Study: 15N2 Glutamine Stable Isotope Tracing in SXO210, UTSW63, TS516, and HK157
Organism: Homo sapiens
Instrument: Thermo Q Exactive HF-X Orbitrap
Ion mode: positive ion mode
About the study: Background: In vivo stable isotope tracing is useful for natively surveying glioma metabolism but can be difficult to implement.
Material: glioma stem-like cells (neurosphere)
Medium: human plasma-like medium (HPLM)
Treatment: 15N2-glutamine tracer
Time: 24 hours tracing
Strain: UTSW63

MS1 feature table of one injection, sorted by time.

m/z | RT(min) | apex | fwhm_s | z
84.911 | 6.04 | 1.9e4 | 11 | -
104.107 | 6.06 | 1.5e5 | 32 | -
121.101 | 6.06 | 2.6e4 | 12 | -
195.031 | 6.06 | 1.9e4 | 15 | -
101.107 | 6.08 | 8.4e4 | 30 | -
351.842 | 6.08 | 3.8e4 | 22 | -
190.107 | 6.08 | 2.9e4 | 35 | -
322.830 | 6.10 | 4.2e4 | 9 | -
89.079 | 6.10 | 2.5e4 | 12 | -
158.136 | 6.10 | 2.4e4 | 8 | -
388.802 | 6.12 | 3.3e4 | 9 | -
208.934 | 6.12 | 2.5e4 | 33 | -
161.164 | 6.12 | 2.4e4 | 35 | -
261.909 | 6.12 | 1.9e4 | 21 | -
265.034 | 6.14 | 1.0e5 | 11 | -
118.065 | 6.14 | 7.1e4 | 16 | -
120.102 | 6.14 | 3.4e4 | 6 | -
165.054 | 6.14 | 3.3e4 | 21 | -
93.021 | 6.14 | 3.1e4 | 59 | -
165.090 | 6.14 | 2.5e4 | 30 | -
144.960 | 6.14 | 2.2e4 | 15 | -
212.032 | 6.14 | 2.2e4 | 28 | -
356.068 | 6.14 | 2.1e4 | 19 | -
249.060 | 6.16 | 1.3e5 | 9 | -
146.059 | 6.18 | 5.7e4 | 11 | -
252.170 | 6.18 | 5.5e4 | 61 | -
144.080 | 6.18 | 3.9e4 | 9 | -
281.007 | 6.18 | 3.8e4 | 11 | -
287.015 | 6.18 | 3.5e4 | 6 | -
309.068 | 6.18 | 2.3e4 | 6 | -
112.075 | 6.18 | 2.1e4 | 46 | -
115.086 | 6.18 | 2.1e4 | 23 | -
209.995 | 6.18 | 1.9e4 | 6 | -
133.031 | 6.20 | 1.0e5 | 7 | -
216.992 | 6.20 | 2.9e4 | 7 | -
78.956 | 6.20 | 2.5e4 | 11 | -
232.966 | 6.20 | 2.2e4 | 5 | -
157.169 | 6.22 | 2.3e5 | 61 | -
114.054 | 6.22 | 1.9e5 | 8 | -
135.002 | 6.22 | 1.5e5 | 6 | -
195.011 | 6.22 | 3.8e4 | 6 | -
236.037 | 6.22 | 3.6e4 | 5 | -
150.976 | 6.22 | 3.5e4 | 7 | -
165.055 | 6.22 | 3.3e4 | 13 | -
251.053 | 6.22 | 2.3e4 | 20 | -
94.545 | 6.22 | 2.2e4 | 29 | -
277.013 | 6.24 | 5.4e4 | 7 | -
104.052 | 6.24 | 2.9e4 | 6 | -
432.084 | 6.26 | 1.9e4 | 36 | -
250.024 | 6.26 | 1.9e4 | 26 | -
286.995 | 6.28 | 3.3e4 | 34 | -
272.125 | 6.28 | 3.0e4 | 12 | -
268.862 | 6.28 | 2.5e4 | 16 | -
94.045 | 6.30 | 1.2e5 | 75 | -
200.893 | 6.30 | 1.1e5 | 55 | -
226.987 | 6.30 | 1.9e4 | 30 | -
391.834 | 6.30 | 1.8e4 | 7 | -
96.927 | 6.32 | 4.5e4 | 22 | -
335.868 | 6.32 | 3.9e4 | 11 | -
216.867 | 6.32 | 3.0e4 | 23 | -
165.011 | 6.32 | 2.8e4 | 22 | -
276.879 | 6.32 | 2.7e4 | 12 | -
367.816 | 6.32 | 2.6e4 | 11 | -
280.949 | 6.32 | 2.4e4 | 14 | -
226.179 | 6.32 | 2.2e4 | 21 | -
176.875 | 6.33 | 1.8e5 | 63 | -
184.919 | 6.33 | 1.3e5 | 58 | -
344.979 | 6.33 | 1.2e5 | 16 | -
112.978 | 6.33 | 6.4e4 | 51 | -
290.883 | 6.33 | 5.9e4 | 26 | -
178.873 | 6.33 | 4.2e4 | 27 | -
332.893 | 6.33 | 4.2e4 | 19 | -
162.129 | 6.33 | 4.1e4 | 14 | -
356.854 | 6.33 | 3.7e4 | 29 | -
316.066 | 6.33 | 3.7e4 | 9 | -
302.972 | 6.33 | 3.5e4 | 19 | -
296.101 | 6.33 | 2.7e4 | 35 | -
250.948 | 6.33 | 2.7e4 | 15 | -
286.941 | 6.33 | 2.7e4 | 12 | -
268.997 | 6.33 | 2.4e4 | 14 | -
340.881 | 6.33 | 2.0e4 | 15 | -
404.776 | 6.33 | 1.8e4 | 11 | -
136.940 | 6.35 | 1.8e5 | 62 | -
118.146 | 6.35 | 8.4e4 | 12 | -
180.978 | 6.35 | 8.3e4 | 15 | -
316.079 | 6.35 | 4.9e4 | 30 | -
282.895 | 6.35 | 3.4e4 | 16 | -
302.969 | 6.35 | 3.4e4 | 26 | -
218.942 | 6.35 | 3.3e4 | 16 | -
126.022 | 6.35 | 2.7e4 | 16 | -
133.133 | 6.35 | 2.1e4 | 8 | -
204.044 | 6.35 | 1.9e4 | 20 | -
156.113 | 6.37 | 9.1e4 | 44 | -
368.941 | 6.37 | 4.0e4 | 27 | -
352.967 | 6.37 | 3.6e4 | 9 | -
195.120 | 6.37 | 3.1e4 | 26 | -
375.097 | 6.37 | 3.1e4 | 7 | -
160.045 | 6.37 | 3.0e4 | 36 | -
309.125 | 6.37 | 2.7e4 | 6 | -
240.064 | 6.37 | 2.6e4 | 9 | -
158.173 | 6.37 | 2.4e4 | 50 | -
146.925 | 6.39 | 9.8e4 | 60 | -
266.922 | 6.39 | 5.1e4 | 18 | -
348.867 | 6.39 | 4.3e4 | 30 | -
165.090 | 6.39 | 4.2e4 | 32 | -
185.021 | 6.39 | 4.1e4 | 9 | -
346.977 | 6.39 | 3.1e4 | 12 | -
113.070 | 6.39 | 3.1e4 | 11 | -
364.841 | 6.39 | 3.0e4 | 25 | -
327.881 | 6.39 | 2.6e4 | 13 | -
310.200 | 6.39 | 2.1e4 | 20 | -
353.115 | 6.41 | 1.7e5 | 9 | 1
168.945 | 6.41 | 8.0e4 | 28 | -
372.828 | 6.41 | 4.8e4 | 26 | -
384.916 | 6.41 | 4.2e4 | 11 | -
82.537 | 6.41 | 3.4e4 | 40 | -
146.018 | 6.41 | 3.3e4 | 14 | -
274.909 | 6.41 | 3.3e4 | 26 | -
400.892 | 6.41 | 2.7e4 | 7 | -
179.048 | 6.41 | 2.5e4 | 8 | -
144.960 | 6.41 | 2.4e4 | 13 | -
250.891 | 6.43 | 1.5e5 | 40 | -
266.864 | 6.43 | 1.4e5 | 27 | -
100.075 | 6.43 | 6.1e4 | 25 | -
264.975 | 6.43 | 4.0e4 | 15 | -
200.022 | 6.43 | 3.4e4 | 9 | -
95.044 | 6.43 | 3.0e4 | 6 | -
345.981 | 6.43 | 2.4e4 | 8 | -
302.915 | 6.43 | 2.3e4 | 29 | -
248.004 | 6.43 | 2.3e4 | 25 | -
85.039 | 6.43 | 2.2e4 | 7 | -
94.545 | 6.43 | 2.2e4 | 19 | -
225.071 | 6.43 | 2.2e4 | 9 | -
396.846 | 6.43 | 1.9e4 | 9 | -
162.899 | 6.45 | 1.3e5 | 66 | -
201.071 | 6.45 | 9.2e4 | 47 | -
163.053 | 6.45 | 5.0e4 | 13 | -
167.054 | 6.45 | 3.4e4 | 30 | -
177.987 | 6.45 | 2.8e4 | 7 | -
141.005 | 6.45 | 2.8e4 | 20 | -
139.017 | 6.45 | 2.5e4 | 39 | -
144.924 | 6.45 | 2.2e4 | 6 | -
263.978 | 6.45 | 2.1e4 | 36 | -
155.081 | 6.45 | 1.9e4 | 11 | -
222.004 | 6.47 | 1.4e5 | 30 | -
118.083 | 6.47 | 2.8e4 | 13 | -
294.928 | 6.47 | 2.2e4 | 18 | -
186.995 | 6.49 | 8.5e4 | 39 | -
162.013 | 6.49 | 7.2e4 | 5 | -
73.076 | 6.49 | 6.2e4 | 32 | -
102.034 | 6.49 | 4.4e4 | 32 | -
115.094 | 6.49 | 3.1e4 | 33 | -
145.097 | 6.49 | 2.2e4 | 13 | -
120.966 | 6.51 | 2.1e5 | 64 | -
116.047 | 6.51 | 1.7e5 | 3 | -
166.054 | 6.51 | 8.6e4 | 14 | -
387.935 | 6.51 | 2.6e4 | 7 | -
71.063 | 6.53 | 8.4e4 | 6 | -
184.064 | 6.53 | 4.4e4 | 22 | -
236.016 | 6.53 | 4.1e4 | 8 | -
318.018 | 6.53 | 3.7e4 | 8 | -
321.964 | 6.53 | 3.2e4 | 7 | -
297.081 | 6.53 | 2.7e4 | 43 | -
311.133 | 6.53 | 2.5e4 | 68 | -
189.969 | 6.53 | 2.4e4 | 16 | -
125.025 | 6.53 | 2.3e4 | 15 | -
176.008 | 6.55 | 1.7e5 | 7 | -
74.097 | 6.55 | 1.3e5 | 11 | -
200.026 | 6.55 | 8.0e4 | 8 | -
220.042 | 6.55 | 7.9e4 | 8 | -
162.049 | 6.55 | 7.2e4 | 7 | -
161.031 | 6.55 | 7.2e4 | 6 | -
131.129 | 6.55 | 6.9e4 | 26 | -
214.038 | 6.55 | 6.0e4 | 6 | -
448.115 | 6.55 | 5.9e4 | 21 | -
71.068 | 6.55 | 5.4e4 | 7 | -
73.077 | 6.55 | 5.4e4 | 13 | -
261.068 | 6.55 | 4.8e4 | 7 | -
154.026 | 6.55 | 4.3e4 | 5 | -
70.066 | 6.55 | 4.2e4 | 7 | -
84.911 | 6.55 | 3.4e4 | 32 | -
190.107 | 6.55 | 3.3e4 | 19 | -
403.908 | 6.55 | 3.2e4 | 6 | -
255.064 | 6.55 | 3.1e4 | 7 | -
204.122 | 6.55 | 2.9e4 | 14 | -
159.112 | 6.55 | 2.8e4 | 26 | -
320.872 | 6.55 | 2.2e4 | 35 | -
77.580 | 6.55 | 2.1e4 | 27 | -
371.119 | 6.55 | 2.1e4 | 13 | -
157.097 | 6.55 | 2.1e4 | 13 | -
228.006 | 6.55 | 2.0e4 | 11 | -
70.065 | 6.57 | 1.1e5 | 8 | -
216.000 | 6.57 | 9.2e4 | 7 | -
110.071 | 6.57 | 7.4e4 | 6 | -
191.982 | 6.57 | 7.2e4 | 6 | -
302.045 | 6.57 | 6.0e4 | 6 | -
239.087 | 6.57 | 5.7e4 | 7 | -
277.046 | 6.57 | 4.9e4 | 7 | -
119.083 | 6.57 | 4.8e4 | 8 | -
98.060 | 6.57 | 4.0e4 | 9 | -
123.079 | 6.57 | 3.8e4 | 7 | -
231.974 | 6.57 | 3.2e4 | 5 | -
100.039 | 6.57 | 3.0e4 | 35 | -
107.085 | 6.57 | 3.0e4 | 27 | -
300.859 | 6.57 | 2.8e4 | 48 | -
208.934 | 6.57 | 2.3e4 | 14 | -
139.988 | 6.57 | 2.2e4 | 33 | -
224.908 | 6.57 | 2.1e4 | 25 | -
144.982 | 6.57 | 2.1e4 | 15 | -
77.625 | 6.57 | 2.1e4 | 56 | -
116.047 | 6.59 | 2.1e5 | 8 | -
130.049 | 6.59 | 4.4e4 | 8 | -
118.062 | 6.59 | 4.3e4 | 11 | -
187.126 | 6.59 | 4.2e4 | 13 | -
258.011 | 6.59 | 3.9e4 | 6 | -
103.086 | 6.59 | 3.7e4 | 33 | -
314.145 | 6.59 | 3.1e4 | 30 | -
166.086 | 6.59 | 2.6e4 | 9 | -
72.081 | 6.61 | 1.9e5 | 12 | -
138.027 | 6.61 | 3.7e4 | 27 | -
241.154 | 6.63 | 1.1e5 | 7 | -
211.969 | 6.65 | 3.3e4 | 5 | -
373.097 | 6.65 | 3.3e4 | 35 | -
144.960 | 6.65 | 1.9e4 | 5 | -
274.273 | 6.67 | 3.0e4 | 12 | -
355.068 | 6.69 | 7.3e4 | 58 | -
237.115 | 6.69 | 3.7e4 | 18 | -
90.074 | 6.69 | 2.3e4 | 26 | -
90.976 | 6.69 | 2.2e4 | 6 | -
499.184 | 6.71 | 1.6e5 | 6 | -
521.166 | 6.71 | 1.2e5 | 6 | -
89.107 | 6.71 | 9.6e4 | 29 | -
559.122 | 6.71 | 9.4e4 | 6 | -
321.024 | 6.71 | 7.9e4 | 8 | -
384.020 | 6.71 | 7.3e4 | 9 | -
543.148 | 6.71 | 7.0e4 | 8 | -
302.113 | 6.71 | 6.7e4 | 8 | -
365.059 | 6.71 | 6.1e4 | 8 | -
339.035 | 6.71 | 5.2e4 | 7 | -
372.099 | 6.71 | 5.2e4 | 20 | -
184.144 | 6.71 | 4.6e4 | 14 | -
357.001 | 6.71 | 4.4e4 | 9 | -
403.027 | 6.71 | 4.1e4 | 8 | -
389.032 | 6.71 | 3.9e4 | 8 | -
537.140 | 6.71 | 3.9e4 | 5 | -
442.961 | 6.71 | 3.6e4 | 14 | -
123.079 | 6.71 | 3.6e4 | 21 | -
521.154 | 6.71 | 3.5e4 | 6 | -
138.066 | 6.71 | 3.1e4 | 27 | -
226.094 | 6.71 | 2.4e4 | 9 | -
324.095 | 6.71 | 2.3e4 | 8 | -
315.016 | 6.72 | 2.0e5 | 9 | -
124.024 | 6.72 | 1.9e5 | 18 | -
158.153 | 6.72 | 1.2e5 | 18 | -
365.071 | 6.72 | 1.2e5 | 8 | -
98.975 | 6.72 | 1.2e5 | 18 | -
477.203 | 6.72 | 9.3e4 | 5 | -
343.077 | 6.72 | 8.5e4 | 8 | -
224.835 | 6.72 | 8.3e4 | 28 | -
359.055 | 6.72 | 8.1e4 | 7 | -
318.078 | 6.72 | 7.5e4 | 8 | -
381.045 | 6.72 | 6.9e4 | 7 | -
323.061 | 6.72 | 6.4e4 | 7 | -
405.006 | 6.72 | 5.7e4 | 9 | -
229.154 | 6.72 | 4.7e4 | 8 | -
368.046 | 6.72 | 4.7e4 | 8 | -
420.980 | 6.72 | 4.5e4 | 9 | -
499.172 | 6.72 | 4.5e4 | 6 | -
270.147 | 6.72 | 4.2e4 | 6 | -
80.954 | 6.72 | 4.1e4 | 50 | -
167.078 | 6.72 | 3.9e4 | 23 | -
240.102 | 6.72 | 3.4e4 | 9 | -
381.033 | 6.72 | 3.4e4 | 6 | -
399.994 | 6.72 | 3.2e4 | 8 | -
426.988 | 6.72 | 2.7e4 | 7 | -
360.957 | 6.72 | 2.6e4 | 9 | -
250.948 | 6.72 | 2.4e4 | 19 | -
262.981 | 6.74 | 1.5e5 | 16 | -
142.034 | 6.74 | 1.3e5 | 21 | -
185.058 | 6.74 | 1.3e5 | 44 | -
239.173 | 6.74 | 7.7e4 | 11 | -
385.152 | 6.74 | 6.7e4 | 19 | -
199.001 | 6.74 | 6.3e4 | 8 | -
318.946 | 6.74 | 5.1e4 | 14 | -
336.998 | 6.74 | 4.9e4 | 8 | -
463.035 | 6.74 | 4.7e4 | 5 | -
222.083 | 6.74 | 4.2e4 | 20 | -
346.977 | 6.74 | 3.7e4 | 19 | -
302.100 | 6.74 | 3.7e4 | 11 | -
131.117 | 6.74 | 3.6e4 | 14 | -
375.028 | 6.74 | 3.5e4 | 6 | -
341.016 | 6.74 | 3.2e4 | 13 | -
113.070 | 6.74 | 2.8e4 | 51 | -
94.065 | 6.74 | 2.1e4 | 18 | -
166.048 | 6.74 | 1.9e4 | 11 | -
136.940 | 6.76 | 1.7e5 | 16 | -
74.097 | 6.76 | 1.6e5 | 12 | -
206.077 | 6.76 | 1.3e5 | 21 | -
230.185 | 6.76 | 1.3e5 | 11 | -
154.004 | 6.76 | 1.2e5 | 16 | -
222.054 | 6.76 | 8.0e4 | 19 | -
278.950 | 6.76 | 5.3e4 | 16 | -
119.126 | 6.76 | 3.2e4 | 16 | -
432.084 | 6.76 | 3.1e4 | 13 | -
164.091 | 6.76 | 2.7e4 | 20 | -
120.966 | 6.78 | 1.6e5 | 15 | -
206.027 | 6.78 | 1.2e5 | 15 | -
105.042 | 6.78 | 8.3e4 | 25 | -
200.022 | 6.78 | 3.9e4 | 18 | -
302.973 | 6.78 | 3.7e4 | 25 | -
302.915 | 6.78 | 3.3e4 | 15 | -
316.066 | 6.78 | 2.4e4 | 7 | -
164.128 | 6.78 | 2.2e4 | 19 | -
76.075 | 6.78 | 2.0e4 | 42 | -
77.569 | 6.78 | 1.9e4 | 11 | -
179.053 | 6.78 | 1.8e4 | 14 | -
262.976 | 6.80 | 2.0e5 | 19 | 1
158.012 | 6.80 | 1.9e5 | 22 | -
344.979 | 6.80 | 1.1e5 | 22 | -
329.005 | 6.80 | 1.1e5 | 21 | -
74.060 | 6.80 | 7.1e4 | 41 | -
161.092 | 6.80 | 6.3e4 | 9 | -
123.040 | 6.80 | 4.6e4 | 15 | -
184.045 | 6.80 | 4.2e4 | 13 | -
126.022 | 6.80 | 4.0e4 | 16 | -
160.045 | 6.80 | 3.9e4 | 14 | -
175.045 | 6.80 | 3.3e4 | 20 | -
115.094 | 6.80 | 3.2e4 | 20 | -
302.968 | 6.80 | 3.1e4 | 12 | -
352.967 | 6.80 | 2.6e4 | 15 | -
384.915 | 6.80 | 2.6e4 | 20 | -
136.112 | 6.80 | 2.5e4 | 11 | -
218.942 | 6.80 | 2.5e4 | 13 | -
226.987 | 6.80 | 2.4e4 | 14 | -
294.928 | 6.80 | 2.2e4 | 23 | -
222.087 | 6.80 | 2.0e4 | 14 | -
224.834 | 6.82 | 7.6e4 | 8 | -
103.039 | 6.82 | 5.8e4 | 8 | -
199.998 | 6.82 | 5.8e4 | 66 | -
360.953 | 6.82 | 5.4e4 | 14 | -
224.087 | 6.82 | 5.0e4 | 19 | -
146.165 | 6.82 | 4.8e4 | 22 | -
184.094 | 6.82 | 4.3e4 | 6 | -
164.066 | 6.82 | 4.0e4 | 19 | -
138.938 | 6.82 | 3.9e4 | 14 | -
146.018 | 6.82 | 3.5e4 | 18 | -
150.026 | 6.82 | 2.8e4 | 57 | -
111.039 | 6.82 | 2.7e4 | 27 | -
202.891 | 6.82 | 2.1e4 | 7 | -
163.933 | 6.82 | 2.0e4 | 23 | -
101.107 | 6.82 | 1.9e4 | 9 | -
79.989 | 6.84 | 2.2e5 | 102 | -
278.954 | 6.84 | 8.0e4 | 15 | -
282.838 | 6.84 | 6.9e4 | 12 | -
202.969 | 6.84 | 6.5e4 | 13 | -
234.917 | 6.84 | 6.3e4 | 9 | -
163.109 | 6.84 | 5.3e4 | 7 | -
388.802 | 6.84 | 4.1e4 | 9 | -
356.854 | 6.84 | 3.9e4 | 12 | -
282.896 | 6.84 | 3.6e4 | 9 | -
286.995 | 6.84 | 3.3e4 | 16 | -
165.011 | 6.84 | 3.3e4 | 39 | -
411.008 | 6.84 | 2.6e4 | 6 | -
85.028 | 6.84 | 2.5e4 | 15 | -
190.071 | 6.84 | 2.5e4 | 37 | -
193.133 | 6.84 | 2.1e4 | 11 | -
165.000 | 6.84 | 2.0e4 | 30 | -
110.060 | 6.84 | 2.0e4 | 26 | -
263.060 | 6.86 | 7.1e4 | 25 | -
306.857 | 6.86 | 5.9e4 | 22 | -
242.961 | 6.86 | 4.8e4 | 30 | -
213.159 | 6.86 | 4.3e4 | 19 | -
332.893 | 6.86 | 3.7e4 | 14 | -
274.909 | 6.86 | 3.5e4 | 26 | -
167.054 | 6.86 | 3.4e4 | 18 | -
324.823 | 6.86 | 3.3e4 | 15 | -
200.996 | 6.86 | 2.7e4 | 7 | -
426.982 | 6.86 | 2.6e4 | 8 | -
97.991 | 6.86 | 2.6e4 | 14 | -
308.932 | 6.86 | 2.5e4 | 18 | -
285.042 | 6.86 | 2.3e4 | 18 | -
225.071 | 6.86 | 2.3e4 | 11 | -
342.908 | 6.86 | 2.0e4 | 16 | -
144.895 | 6.86 | 1.9e4 | 20 | -
345.982 | 6.86 | 1.8e4 | 7 | -
162.118 | 6.88 | 7.8e4 | 7 | -
162.124 | 6.88 | 5.7e4 | 6 | -
88.021 | 6.88 | 3.4e4 | 7 | -
404.175 | 6.88 | 2.9e4 | 15 | -
196.003 | 6.88 | 2.4e4 | 22 | -
331.003 | 6.88 | 2.2e4 | 7 | -
162.076 | 6.90 | 4.9e4 | 11 | -
264.000 | 6.90 | 3.8e4 | 9 | -
364.841 | 6.90 | 3.2e4 | 9 | -
279.037 | 6.90 | 3.0e4 | 18 | -
238.936 | 6.90 | 2.2e4 | 13 | -
147.044 | 6.92 | 5.4e4 | 8 | -
118.065 | 6.92 | 4.0e4 | 9 | -
286.052 | 6.92 | 3.7e4 | 7 | -
246.889 | 6.92 | 1.9e4 | 9 | -
